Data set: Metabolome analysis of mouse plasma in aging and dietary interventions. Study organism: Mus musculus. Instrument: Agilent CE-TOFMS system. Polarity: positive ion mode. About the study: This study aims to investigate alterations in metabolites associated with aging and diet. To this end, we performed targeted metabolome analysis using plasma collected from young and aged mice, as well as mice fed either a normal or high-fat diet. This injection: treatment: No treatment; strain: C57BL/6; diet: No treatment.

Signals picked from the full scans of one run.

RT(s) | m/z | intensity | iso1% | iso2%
1187 | 457.353 | 2.9e3 | - | -
1189 | 66.653 | 4.3e3 | - | -
1190 | 66.455 | 5.2e3 | - | -
1191 | 65.822 | 1.2e4 | - | -
1191 | 425.213 | 6.5e3 | - | -
1193 | 66.488 | 5.1e3 | - | -
1193 | 66.606 | 4.6e3 | - | -
1195 | 162.991 | 4.4e3 | - | -
1195 | 67.021 | 3.2e3 | - | -
1195 | 134.997 | 6.2e3 | - | -
1197 | 68.020 | 4.0e3 | - | -
1197 | 65.775 | 1.3e4 | - | -
1197 | 87.080 | 2.6e3 | - | -
1197 | 51.106 | 2.6e3 | - | -
1198 | 66.568 | 4.6e3 | - | -
1199 | 66.855 | 3.5e3 | - | -
1200 | 66.160 | 1.3e4 | - | -
1201 | 116.997 | 4.7e3 | - | -
1201 | 66.691 | 4.3e3 | - | -
1202 | 66.450 | 5.8e3 | - | -
1203 | 66.653 | 4.1e3 | - | -
1203 | 297.239 | 2.4e3 | - | -
1204 | 66.672 | 4.2e3 | - | -
1204 | 183.211 | 2.5e3 | - | -
1204 | 74.136 | 2.5e3 | - | -
1205 | 64.985 | 2.5e3 | - | -
1205 | 66.983 | 3.0e3 | - | -
1208 | 66.955 | 3.1e3 | - | -
1208 | 204.032 | 2.7e3 | - | -
1210 | 66.328 | 6.6e3 | - | -
1211 | 67.304 | 2.7e3 | - | -
1212 | 65.640 | 1.8e4 | - | -
1213 | 425.220 | 6.5e3 | - | -
1213 | 64.979 | 2.6e3 | - | -
1214 | 65.996 | 8.7e3 | - | -
1215 | 107.073 | 3.9e3 | - | -
1215 | 66.230 | 8.3e3 | - | -
1215 | 66.653 | 4.3e3 | - | -
1215 | 117.010 | 2.6e3 | - | -
1216 | 66.024 | 8.5e3 | - | -
1216 | 51.106 | 2.8e3 | - | -
1216 | 385.291 | 2.7e3 | - | -
1218 | 66.181 | 1.2e4 | - | -
1218 | 65.808 | 1.2e4 | - | -
1219 | 132.066 | 4.0e3 | - | -
1219 | 134.997 | 7.3e3 | - | -
1220 | 135.002 | 5.8e3 | - | -
1220 | 162.990 | 4.6e3 | - | -
1220 | 64.975 | 2.6e3 | - | -
1221 | 425.220 | 6.7e3 | - | -
1221 | 425.213 | 6.4e3 | - | -
1222 | 117.010 | 3.0e3 | - | -
1225 | 385.291 | 2.6e3 | - | -
1226 | 64.979 | 2.6e3 | - | -
1227 | 162.995 | 3.9e3 | - | -
1229 | 135.002 | 5.4e3 | - | -
1229 | 66.625 | 4.5e3 | - | -
1229 | 179.027 | 2.5e3 | - | -
1230 | 83.149 | 2.8e3 | - | -
1233 | 66.172 | 1.3e4 | - | -
1233 | 307.086 | 3.2e3 | - | -
1234 | 385.291 | 2.5e3 | - | -
1239 | 65.986 | 8.9e3 | - | -
1239 | 68.022 | 3.9e3 | - | -
1241 | 66.719 | 4.1e3 | - | -
1241 | 457.353 | 2.9e3 | - | -
1241 | 65.827 | 1.2e4 | - | -
1241 | 66.644 | 4.3e3 | - | -
1243 | 135.002 | 5.1e3 | - | -
1243 | 64.018 | 4.3e3 | - | -
1243 | 162.991 | 4.2e3 | - | -
1243 | 83.149 | 2.7e3 | - | -
1243 | 64.975 | 2.5e3 | - | -
1243 | 65.621 | 2.0e4 | - | -
1243 | 116.986 | 5.4e3 | - | -
1243 | 117.009 | 3.1e3 | - | -
1244 | 67.266 | 2.6e3 | - | -
1245 | 66.794 | 3.6e3 | - | -
1245 | 65.668 | 1.6e4 | - | -
1247 | 162.995 | 3.8e3 | - | -
1247 | 84.961 | 3.4e3 | - | -
1249 | 83.149 | 3.0e3 | - | -
1249 | 67.030 | 3.1e3 | - | -
1250 | 183.211 | 2.6e3 | - | -
1251 | 68.072 | 2.5e3 | - | -
1252 | 68.022 | 3.9e3 | - | -
1252 | 107.072 | 3.8e3 | - | -
1253 | 66.181 | 1.3e4 | - | -
1253 | 116.986 | 3.4e3 | - | -
1253 | 457.346 | 2.5e3 | - | -
1255 | 66.997 | 3.3e3 | - | -
1255 | 67.361 | 2.5e3 | - | -
1256 | 67.138 | 4.5e3 | - | -
1257 | 66.319 | 6.8e3 | - | -
1257 | 66.404 | 5.7e3 | - | -
1259 | 51.106 | 2.5e3 | - | -
1259 | 107.069 | 4.0e3 | - | -
1260 | 67.299 | 2.7e3 | - | -
1261 | 385.291 | 2.6e3 | - | -
1261 | 165.004 | 2.5e3 | - | -
1263 | 66.160 | 1.3e4 | - | -
1263 | 165.059 | 3.1e3 | - | -
1264 | 66.667 | 4.4e3 | - | -
1264 | 377.330 | 3.6e3 | - | -
1267 | 425.213 | 6.7e3 | - | -
1267 | 369.301 | 4.5e3 | - | -
1267 | 457.353 | 2.8e3 | - | -
1267 | 267.235 | 2.7e3 | - | -
1270 | 151.090 | 4.2e3 | - | -
1270 | 107.069 | 3.9e3 | - | -
1270 | 68.023 | 3.8e3 | - | -
1271 | 65.897 | 9.8e3 | - | -
1271 | 66.230 | 8.2e3 | - | -
1272 | 164.984 | 2.5e3 | - | -
1273 | 162.991 | 5.1e3 | - | -
1273 | 297.239 | 2.8e3 | - | -
1274 | 116.986 | 5.0e3 | - | -
1274 | 117.010 | 3.0e3 | - | -
1275 | 65.794 | 1.2e4 | - | -
1276 | 68.019 | 4.6e3 | - | -
1276 | 97.203 | 3.4e3 | - | -
1276 | 66.936 | 3.3e3 | - | -
1276 | 162.995 | 3.2e3 | - | -
1277 | 64.984 | 2.9e3 | - | -
1279 | 182.033 | 2.9e3 | - | -
1279 | 66.521 | 5.0e3 | - | -
1279 | 67.323 | 2.6e3 | - | -
1280 | 297.245 | 2.6e3 | - | -
1282 | 117.010 | 2.9e3 | - | -
1284 | 67.238 | 3.0e3 | - | -
1285 | 311.254 | 4.8e3 | - | -
1287 | 68.017 | 4.1e3 | - | -
1287 | 67.162 | 3.3e3 | - | -
1288 | 67.025 | 3.2e3 | - | -
1289 | 64.980 | 2.5e3 | - | -
1289 | 68.072 | 2.5e3 | - | -
1290 | 134.997 | 5.0e3 | - | -
1290 | 116.986 | 4.5e3 | - | -
1290 | 87.080 | 2.6e3 | - | -
1291 | 116.997 | 6.0e3 | - | -
1291 | 182.038 | 3.2e3 | - | -
1291 | 66.578 | 4.8e3 | - | -
1291 | 67.002 | 3.0e3 | - | -
1293 | 66.596 | 4.6e3 | - | -
1294 | 135.002 | 6.1e3 | - | -
1296 | 107.073 | 3.7e3 | - | -
1297 | 66.625 | 4.6e3 | - | -
1299 | 66.029 | 8.4e3 | - | -
1300 | 117.010 | 2.7e3 | - | -
1301 | 68.998 | 5.5e3 | - | -
1302 | 66.160 | 1.3e4 | - | -
1302 | 65.911 | 1.0e4 | - | -
1303 | 66.295 | 6.7e3 | - | -
1303 | 425.220 | 6.9e3 | - | -
1303 | 67.171 | 3.4e3 | - | -
1304 | 182.038 | 2.7e3 | - | -
1305 | 425.213 | 6.7e3 | 31 | -
1305 | 66.936 | 3.1e3 | - | -
1306 | 162.991 | 5.0e3 | - | -
1307 | 165.059 | 3.5e3 | - | -
1308 | 66.427 | 5.7e3 | - | -
1308 | 68.019 | 3.6e3 | - | -
1311 | 65.818 | 1.2e4 | - | -
1311 | 134.997 | 7.8e3 | - | -
1311 | 84.962 | 3.2e3 | - | -
1311 | 111.991 | 2.5e3 | - | -
1311 | 66.024 | 8.5e3 | - | -
1311 | 182.038 | 2.6e3 | - | -
1311 | 67.375 | 2.6e3 | - | -
1314 | 67.181 | 3.2e3 | - | -
1315 | 182.033 | 3.0e3 | - | -
1318 | 134.997 | 4.2e3 | - | -
1319 | 84.959 | 2.5e3 | - | -
1321 | 66.794 | 3.6e3 | - | -
1321 | 66.160 | 1.3e4 | - | -
1321 | 67.162 | 3.4e3 | - | -
1321 | 297.239 | 2.6e3 | - | -
1323 | 425.220 | 6.4e3 | - | -
1325 | 116.986 | 4.8e3 | - | -
1325 | 385.291 | 2.5e3 | - | -
1326 | 87.080 | 2.7e3 | - | -
1327 | 116.996 | 5.0e3 | - | -
1328 | 276.121 | 3.6e3 | - | -
1329 | 65.907 | 9.8e3 | - | -
1329 | 68.022 | 4.3e3 | - | -
1329 | 182.033 | 2.7e3 | - | -
1329 | 107.073 | 3.9e3 | - | -
1329 | 68.076 | 2.5e3 | - | -
1330 | 66.160 | 1.3e4 | - | -
1330 | 51.106 | 2.6e3 | - | -
1330 | 197.224 | 2.4e3 | - | -
1331 | 65.986 | 8.9e3 | - | -
1331 | 425.213 | 6.4e3 | - | -
1333 | 65.818 | 1.2e4 | - | -
1333 | 65.869 | 1.1e4 | - | -
1333 | 68.020 | 4.1e3 | - | -
1334 | 425.220 | 6.4e3 | - | -
1335 | 107.069 | 4.0e3 | - | -
1336 | 135.002 | 6.4e3 | - | -
1337 | 67.209 | 3.0e3 | - | -
1338 | 68.997 | 5.3e3 | - | -
1339 | 413.324 | 3.8e3 | - | -
1339 | 164.985 | 2.7e3 | - | -
1339 | 117.010 | 3.1e3 | - | -
1339 | 297.239 | 2.5e3 | - | -
1340 | 66.474 | 5.2e3 | - | -
1340 | 377.323 | 3.3e3 | - | -
1341 | 385.291 | 2.5e3 | - | -
1342 | 64.980 | 2.6e3 | - | -
1345 | 66.399 | 5.7e3 | - | -
1345 | 67.025 | 3.2e3 | - | -
1345 | 125.039 | 2.9e3 | - | -
1346 | 182.033 | 2.9e3 | - | -
1346 | 267.228 | 2.5e3 | - | -
1347 | 83.149 | 2.6e3 | - | -
1351 | 377.330 | 3.4e3 | - | -
1351 | 107.069 | 3.8e3 | - | -
1352 | 66.024 | 8.6e3 | - | -
1353 | 87.080 | 2.5e3 | - | -
1354 | 369.295 | 4.4e3 | - | -
1355 | 153.007 | 1.0e4 | - | -
1355 | 116.991 | 9.2e3 | - | -
1355 | 134.997 | 9.1e3 | - | -
1355 | 219.055 | 7.1e3 | - | -
1355 | 165.059 | 3.7e3 | - | -
1355 | 385.291 | 2.6e3 | - | -
1355 | 162.991 | 5.9e3 | - | -
1355 | 84.962 | 3.2e3 | - | -
1355 | 297.239 | 2.6e3 | - | -
1355 | 111.995 | 2.5e3 | - | -
1356 | 66.343 | 6.4e3 | - | -
1356 | 162.995 | 4.4e3 | - | -
1357 | 66.559 | 4.8e3 | - | -
1357 | 165.063 | 3.4e3 | - | -
1357 | 64.984 | 2.7e3 | - | -
1357 | 67.270 | 2.8e3 | - | -
1358 | 135.002 | 6.2e3 | - | -
1358 | 64.975 | 2.8e3 | - | -
1359 | 66.230 | 8.2e3 | - | -
1361 | 67.280 | 2.7e3 | - | -
1361 | 66.253 | 7.4e3 | - | -
1363 | 87.081 | 2.5e3 | - | -
1364 | 149.011 | 2.1e4 | 5 | -
1364 | 74.135 | 2.6e3 | - | -
1365 | 425.213 | 6.4e3 | - | -
1365 | 66.950 | 3.5e3 | - | -
1366 | 66.983 | 3.1e3 | - | -
1367 | 68.020 | 4.2e3 | - | -
1368 | 183.211 | 2.5e3 | - | -
1369 | 65.869 | 1.1e4 | - | -
1369 | 66.841 | 3.7e3 | - | -
1370 | 66.019 | 8.9e3 | - | -
1371 | 66.634 | 4.3e3 | - | -
1371 | 66.799 | 3.7e3 | - | -
1372 | 297.239 | 2.6e3 | - | -
1373 | 83.149 | 3.0e3 | - | -
1373 | 84.962 | 2.5e3 | - | -
1375 | 457.353 | 3.1e3 | - | -
1375 | 182.038 | 2.6e3 | - | -
1376 | 267.235 | 2.4e3 | - | -
1377 | 66.160 | 1.3e4 | - | -
1377 | 66.408 | 5.5e3 | - | -
1379 | 67.347 | 2.7e3 | - | -
1381 | 425.220 | 6.4e3 | - | -
1381 | 182.033 | 2.9e3 | - | -
1383 | 51.105 | 2.7e3 | - | -
1385 | 297.239 | 2.7e3 | - | -
1385 | 116.996 | 5.3e3 | - | -
1385 | 84.962 | 3.3e3 | - | -
1386 | 135.002 | 5.4e3 | - | -
1386 | 385.291 | 2.6e3 | - | -
1387 | 84.959 | 2.9e3 | - | -
1389 | 65.996 | 9.2e3 | - | -
1389 | 67.162 | 3.9e3 | - | -
1389 | 117.010 | 2.9e3 | - | -
1391 | 66.160 | 1.2e4 | - | -
1391 | 66.870 | 3.5e3 | - | -
1391 | 87.081 | 2.6e3 | - | -
1392 | 66.606 | 4.5e3 | - | -
1392 | 66.691 | 4.3e3 | - | -
1393 | 65.939 | 9.8e3 | - | -
1394 | 425.213 | 6.5e3 | - | -
1394 | 107.073 | 3.7e3 | - | -
1394 | 67.214 | 2.9e3 | - | -
1394 | 297.245 | 2.4e3 | - | -
1397 | 377.330 | 3.3e3 | - | -
1403 | 66.249 | 7.4e3 | - | -
1403 | 135.002 | 5.4e3 | - | -
1404 | 66.024 | 8.6e3 | - | -
1404 | 116.997 | 5.6e3 | - | -
1405 | 134.997 | 6.3e3 | - | -
1405 | 68.023 | 3.9e3 | - | -
1405 | 66.230 | 8.1e3 | - | -
1408 | 107.073 | 3.8e3 | - | -
1412 | 66.028 | 8.5e3 | - | -
1413 | 165.059 | 3.4e3 | - | -
1413 | 135.026 | 2.4e3 | - | -
1416 | 97.173 | 3.6e3 | - | -
1417 | 66.253 | 7.5e3 | - | -
1418 | 65.921 | 9.9e3 | - | -
1419 | 67.138 | 4.2e3 | - | -
1419 | 117.010 | 3.1e3 | - | -
1419 | 84.077 | 2.5e3 | - | -
1421 | 67.180 | 3.2e3 | - | -
1421 | 297.239 | 2.9e3 | - | -
1422 | 87.080 | 2.7e3 | - | -
1423 | 107.069 | 4.0e3 | - | -
1424 | 66.479 | 5.5e3 | - | -
1424 | 164.984 | 2.7e3 | - | -
1425 | 116.986 | 5.0e3 | - | -
1425 | 117.009 | 3.0e3 | - | -
1425 | 165.013 | 2.6e3 | - | -
1426 | 66.418 | 5.6e3 | - | -
1426 | 97.172 | 5.4e3 | - | -
1426 | 97.202 | 3.3e3 | - | -
1426 | 83.149 | 2.7e3 | - | -
1429 | 66.446 | 5.6e3 | - | -
1431 | 67.280 | 2.6e3 | - | -
1431 | 135.002 | 6.2e3 | - | -
1431 | 67.370 | 2.6e3 | - | -
1432 | 66.024 | 8.5e3 | - | -
1432 | 134.997 | 7.7e3 | - | -
1432 | 165.059 | 3.7e3 | 19 | -
1433 | 68.076 | 2.5e3 | - | -
1434 | 66.160 | 1.2e4 | - | -
1434 | 68.998 | 5.4e3 | - | -
1434 | 311.254 | 4.7e3 | - | -
1435 | 107.072 | 4.0e3 | - | -
1435 | 65.790 | 1.3e4 | - | -
1436 | 66.211 | 9.6e3 | - | -
1436 | 65.977 | 8.9e3 | - | -
1436 | 66.277 | 7.3e3 | - | -
1437 | 68.022 | 3.7e3 | - | -
1437 | 64.980 | 2.6e3 | - | -
1438 | 297.239 | 2.9e3 | 22 | -
1438 | 197.229 | 2.5e3 | - | -
1440 | 134.997 | 4.7e3 | - | -
1441 | 83.149 | 3.0e3 | - | -
1443 | 65.949 | 9.0e3 | - | -
1443 | 67.025 | 3.2e3 | - | -
1443 | 197.224 | 2.4e3 | - | -
1445 | 425.213 | 6.8e3 | - | -
1445 | 68.017 | 4.1e3 | - | -
1445 | 87.080 | 2.6e3 | - | -
1447 | 66.024 | 8.8e3 | - | -
1447 | 66.258 | 7.6e3 | - | -
1448 | 377.330 | 3.4e3 | - | -
1448 | 74.136 | 2.6e3 | - | -
1449 | 117.010 | 3.2e3 | - | -
1449 | 51.106 | 2.6e3 | - | -
1450 | 65.785 | 1.3e4 | - | -
1453 | 87.080 | 3.0e3 | - | -
1453 | 297.246 | 2.5e3 | - | -
1455 | 135.002 | 5.8e3 | - | -
1455 | 182.033 | 3.1e3 | - | -
1456 | 425.220 | 6.6e3 | - | -
1457 | 369.301 | 4.4e3 | - | -
1458 | 66.823 | 3.5e3 | - | -
1458 | 66.973 | 3.0e3 | - | -
1459 | 66.789 | 3.8e3 | - | -
1461 | 116.986 | 4.6e3 | - | -
1462 | 167.023 | 1.9e4 | 5 | -
1463 | 66.024 | 8.7e3 | - | -
1463 | 66.028 | 8.6e3 | - | -
1463 | 66.743 | 3.7e3 | - | -
1463 | 182.038 | 2.7e3 | - | -
1463 | 67.389 | 2.5e3 | - | -
1464 | 65.874 | 1.0e4 | - | -
1464 | 107.073 | 3.8e3 | - | -
1466 | 425.219 | 6.7e3 | - | -
1467 | 66.413 | 5.7e3 | - | -
1467 | 64.975 | 2.5e3 | - | -
1467 | 267.229 | 2.5e3 | - | -
1468 | 84.961 | 3.1e3 | - | -
1469 | 65.921 | 9.5e3 | - | -
1469 | 134.996 | 5.7e3 | - | -
1469 | 162.991 | 5.1e3 | - | -
1469 | 66.945 | 3.0e3 | - | -
1469 | 135.001 | 5.9e3 | - | -
1469 | 297.245 | 2.7e3 | - | -
1470 | 67.285 | 2.5e3 | - | -
1471 | 66.160 | 1.3e4 | - | -
1471 | 116.986 | 4.9e3 | - | -
1474 | 97.171 | 7.5e3 | - | -
1474 | 97.202 | 4.8e3 | - | -
1475 | 65.827 | 1.1e4 | - | -
1475 | 64.017 | 4.4e3 | - | -
1476 | 66.681 | 4.4e3 | - | -
1477 | 167.023 | 1.9e4 | - | -
1477 | 117.010 | 2.9e3 | - | -
1477 | 425.219 | 6.2e3 | - | -
1477 | 68.022 | 4.0e3 | - | -
1477 | 66.846 | 3.4e3 | - | -
1481 | 74.136 | 2.5e3 | - | -
1481 | 425.213 | 7.0e3 | - | -
1481 | 66.418 | 5.6e3 | - | -
1481 | 66.794 | 3.7e3 | - | -
1482 | 65.902 | 9.9e3 | - | -
1482 | 66.770 | 3.8e3 | - | -
1482 | 64.984 | 2.8e3 | - | -
